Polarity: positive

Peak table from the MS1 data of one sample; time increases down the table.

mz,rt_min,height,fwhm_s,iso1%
690.686,15.48,1.7e1,6,-
597.629,15.48,2.2e1,3,-
702.694,15.48,1.7e1,5,-
508.485,15.49,5.1e1,15,-
624.635,15.49,4.2e1,10,-
510.501,15.49,4.1e1,8,-
607.595,15.49,2.4e1,5,-
144.984,15.50,6.5e1,27,-
536.519,15.50,5.8e1,8,-
142.991,15.50,4.1e1,8,-
496.488,15.50,3.5e1,3,-
577.552,15.50,3.3e1,7,-
494.472,15.50,3.0e1,8,-
145.957,15.51,5.0e1,23,-
560.518,15.51,4.1e1,10,-
335.304,15.51,3.5e1,2,-
638.650,15.51,3.3e1,8,-
565.550,15.51,3.3e1,12,-
182.192,15.51,2.3e1,7,-
244.884,15.51,2.2e1,3,-
654.611,15.51,2.0e1,7,-
337.267,15.51,1.4e1,4,-
284.914,15.52,4.5e1,8,-
660.644,15.52,3.7e1,4,-
546.497,15.52,3.6e1,12,-
551.543,15.52,3.2e1,5,-
114.014,15.52,2.1e1,12,-
513.519,15.52,1.5e1,5,-
534.506,15.53,3.5e1,5,-
498.496,15.53,3.4e1,11,-
478.437,15.53,1.8e1,6,-
167.985,15.53,1.7e1,7,-
113.519,15.53,1.6e1,7,-
664.672,15.53,3.5e1,14,-
572.514,15.53,3.4e1,4,-
532.483,15.53,3.1e1,11,-
595.608,15.53,2.6e1,5,-
539.539,15.53,2.5e1,5,-
677.664,15.53,1.9e1,5,-
545.469,15.53,1.7e1,6,-
465.257,15.53,1.5e1,4,-
576.548,15.54,6.1e1,11,-
548.519,15.54,5.3e1,16,-
480.445,15.54,2.1e1,4,-
663.667,15.54,1.9e1,4,-
661.636,15.54,1.8e1,4,-
102.130,15.54,1.7e1,7,-
156.991,15.54,1.4e1,4,-
604.581,15.55,5.6e1,9,44
540.549,15.55,5.2e1,13,-
634.623,15.55,4.8e1,7,59
284.910,15.55,3.9e1,5,-
650.649,15.55,3.8e1,4,66
520.485,15.55,3.7e1,5,-
537.522,15.55,3.1e1,5,-
619.595,15.55,2.7e1,8,-
583.611,15.55,2.3e1,9,-
594.590,15.56,4.5e1,10,-
628.581,15.56,2.2e1,5,-
136.024,15.56,1.4e1,4,-
146.981,15.57,3.5e1,11,-
570.590,15.57,2.6e1,3,-
573.509,15.57,2.2e1,4,-
504.450,15.57,1.8e1,5,-
606.600,15.58,5.4e1,5,-
385.288,15.58,1.6e1,9,-
631.611,15.58,1.5e1,4,-
528.556,15.59,2.5e1,7,-
677.677,15.59,1.7e1,8,-
593.281,15.59,6.1e1,3,-
536.513,15.59,5.8e1,6,-
541.205,15.59,2.8e1,6,-
666.674,15.59,2.6e1,3,-
494.815,15.59,1.8e1,13,-
495.479,15.59,1.7e1,6,-
653.674,15.59,1.5e1,5,-
522.499,15.60,4.9e1,45,-
482.457,15.60,3.4e1,3,-
567.572,15.60,3.0e1,10,-
663.478,15.60,1.3e1,8,-
622.632,15.61,5.6e1,7,-
568.573,15.61,5.2e1,9,-
664.654,15.61,3.0e1,3,-
631.596,15.61,2.4e1,5,-
241.887,15.61,2.2e1,4,-
718.719,15.61,2.1e1,3,-
547.493,15.61,2.0e1,4,-
585.506,15.61,1.6e1,7,-
606.583,15.62,5.3e1,3,-
628.571,15.62,3.4e1,6,-
563.540,15.62,3.3e1,4,-
546.497,15.62,2.9e1,3,-
182.189,15.62,2.8e1,3,-
690.685,15.62,2.3e1,4,-
618.594,15.63,5.7e1,19,-
636.632,15.63,4.9e1,4,-
650.664,15.63,3.7e1,4,-
645.612,15.63,2.5e1,4,-
561.522,15.63,2.2e1,9,-
514.533,15.63,2.1e1,8,-
588.545,15.64,5.7e1,9,-
548.510,15.64,5.3e1,6,-
223.992,15.64,4.6e1,14,-
245.880,15.64,4.2e1,7,-
586.528,15.64,2.7e1,11,-
555.565,15.64,2.7e1,12,-
244.886,15.64,2.0e1,7,-
480.441,15.64,1.8e1,4,-
445.300,15.64,1.4e1,3,-
634.624,15.64,4.6e1,4,-
596.603,15.64,4.3e1,6,-
165.991,15.64,3.4e1,14,-
334.309,15.64,2.6e1,3,-
686.647,15.64,2.6e1,7,-
601.542,15.64,2.2e1,6,-
639.650,15.64,2.0e1,6,-
508.489,15.65,3.6e1,7,-
496.484,15.65,3.3e1,15,-
581.574,15.65,2.9e1,6,-
103.956,15.65,2.5e1,21,-
518.467,15.65,2.3e1,6,-
562.531,15.66,6.1e1,22,-
186.978,15.66,4.0e1,5,-
110.018,15.66,3.8e1,17,-
549.511,15.66,3.6e1,7,-
672.648,15.66,3.0e1,8,-
651.663,15.66,2.3e1,4,-
507.472,15.66,1.9e1,4,-
284.913,15.67,4.5e1,5,-
600.538,15.67,4.3e1,17,-
603.563,15.67,2.6e1,12,-
595.599,15.68,3.0e1,16,-
138.979,15.68,2.9e1,5,-
623.630,15.68,2.7e1,3,-
429.407,15.68,2.4e1,6,-
706.716,15.68,2.1e1,4,-
341.255,15.68,1.8e1,5,-
313.902,15.68,1.7e1,5,-
101.966,15.68,1.5e1,6,-
576.551,15.69,6.2e1,9,-
636.642,15.69,5.8e1,3,37
540.540,15.69,5.1e1,6,-
660.646,15.69,3.8e1,7,-
656.615,15.69,2.8e1,7,-
523.497,15.69,2.6e1,7,-
599.521,15.69,1.7e1,4,-
620.607,15.70,5.7e1,8,-
662.644,15.70,3.6e1,3,-
563.540,15.70,3.2e1,4,-
570.583,15.70,2.7e1,5,-
688.669,15.70,2.5e1,11,-
715.199,15.70,2.0e1,7,-
340.353,15.70,1.6e1,3,-
156.992,15.70,1.3e1,7,-
186.983,15.70,4.4e1,4,-
591.568,15.70,3.8e1,14,-
597.611,15.70,2.4e1,7,-
530.470,15.70,2.3e1,9,-
633.613,15.71,3.6e1,11,-
615.563,15.71,3.2e1,5,-
692.702,15.71,2.9e1,11,-
136.022,15.71,1.7e1,5,-
567.568,15.72,4.1e1,4,-
512.510,15.72,3.8e1,6,-
142.990,15.72,3.7e1,13,-
581.586,15.72,3.6e1,6,-
607.587,15.72,3.3e1,11,-
609.619,15.72,3.2e1,8,-
572.516,15.72,2.8e1,4,-
635.634,15.72,2.8e1,4,-
527.547,15.72,2.2e1,3,-
509.476,15.72,2.1e1,8,-
758.478,15.72,1.8e1,4,-
478.441,15.72,1.7e1,4,-
763.520,15.72,1.6e1,2,-
105.954,15.72,1.3e1,8,-
438.397,15.72,1.2e1,6,-
523.492,15.73,3.2e1,6,-
569.576,15.73,3.1e1,6,-
557.466,15.73,1.9e1,5,-
114.016,15.73,1.9e1,6,-
544.484,15.73,1.4e1,6,-
117.963,15.73,1.4e1,4,-
710.645,15.73,1.3e1,3,-
674.659,15.74,4.0e1,5,-
666.692,15.74,2.7e1,7,-
528.547,15.74,2.4e1,5,-
598.544,15.74,2.3e1,5,-
454.429,15.74,1.8e1,7,-
380.341,15.74,1.5e1,6,-
544.474,15.74,1.5e1,10,-
524.518,15.75,6.7e1,18,-
223.988,15.75,4.2e1,3,-
593.584,15.75,3.6e1,5,-
603.553,15.75,3.2e1,5,-
716.706,15.75,1.9e1,4,-
585.613,15.75,1.3e1,4,-
371.282,15.75,1.2e1,5,-
648.636,15.75,4.2e1,10,-
453.783,15.75,3.5e1,11,-
